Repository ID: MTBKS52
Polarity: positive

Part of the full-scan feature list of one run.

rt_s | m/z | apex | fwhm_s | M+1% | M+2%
1069 | 115.970 | 1.0e2 | 3 | - | -
1069 | 102.511 | 8.0e1 | 2 | - | -
1069 | 271.895 | 7.0e1 | 4 | - | -
1070 | 421.810 | 8.8e1 | 4 | - | -
1070 | 245.886 | 8.1e1 | 3 | - | -
1070 | 165.993 | 6.8e1 | 6 | - | -
1071 | 201.015 | 1.0e2 | 16 | - | -
1071 | 137.972 | 5.7e1 | 3 | - | -
1071 | 282.919 | 9.4e1 | 4 | - | -
1072 | 254.921 | 7.2e1 | 4 | - | -
1073 | 241.890 | 5.2e2 | 7 | 22 | -
1073 | 282.923 | 1.3e2 | 3 | - | -
1073 | 242.897 | 1.1e2 | 7 | - | -
1073 | 213.898 | 8.5e1 | 6 | - | -
1073 | 172.963 | 1.3e2 | 3 | - | -
1073 | 254.926 | 6.5e1 | 5 | - | -
1073 | 293.871 | 5.2e1 | 4 | - | -
1073 | 133.935 | 4.7e1 | 3 | - | -
1074 | 131.936 | 9.3e1 | 4 | - | -
1074 | 128.956 | 1.4e2 | 19 | - | -
1075 | 303.889 | 8.3e1 | 5 | - | -
1076 | 110.022 | 2.4e2 | 16 | - | -
1076 | 186.965 | 1.2e2 | 14 | - | -
1076 | 147.973 | 6.4e1 | 9 | - | -
1076 | 159.977 | 5.8e1 | 4 | - | -
1076 | 453.798 | 6.3e1 | 13 | - | -
1077 | 110.527 | 4.5e1 | 3 | - | -
1078 | 155.000 | 2.2e2 | 18 | - | -
1078 | 139.970 | 8.8e1 | 4 | - | -
1078 | 172.000 | 4.5e1 | 5 | - | -
1079 | 112.965 | 4.7e1 | 7 | - | -
1079 | 130.972 | 1.7e2 | 21 | - | -
1079 | 408.799 | 8.6e1 | 16 | - | -
1079 | 275.900 | 6.0e1 | 9 | - | -
1080 | 141.960 | 7.3e2 | 49 | 11 | -
1080 | 159.975 | 7.2e1 | 25 | - | -
1081 | 113.965 | 6.0e2 | 26 | - | -
1081 | 258.895 | 1.8e2 | 25 | - | -
1082 | 258.891 | 1.7e2 | 8 | - | -
1082 | 111.979 | 1.1e2 | 4 | - | -
1083 | 287.899 | 1.2e2 | 18 | - | -
1083 | 363.799 | 7.6e1 | 11 | - | -
1085 | 114.972 | 6.3e1 | 22 | - | -
1086 | 259.896 | 4.6e1 | 6 | - | -
1086 | 408.794 | 6.5e1 | 5 | - | -
1086 | 185.988 | 4.7e1 | 6 | - | -
1088 | 115.974 | 4.5e1 | 17 | - | -
1088 | 246.871 | 1.8e2 | 20 | - | -
1095 | 130.972 | 7.4e1 | 17 | - | -
1096 | 143.966 | 4.7e1 | 23 | - | -
1101 | 155.005 | 5.4e1 | 3 | - | -
1106 | 258.899 | 5.4e1 | 5 | - | -
1113 | 158.967 | 6.2e1 | 5 | - | -
1118 | 143.964 | 4.6e1 | 4 | - | -
1119 | 158.967 | 5.8e1 | 8 | - | -
1126 | 118.948 | 5.3e1 | 52 | - | -
1132 | 158.971 | 5.7e1 | 13 | - | -
1140 | 113.968 | 6.5e1 | 5 | - | -
1147 | 158.968 | 4.6e1 | 8 | - | -
1157 | 158.966 | 4.5e1 | 3 | - | -
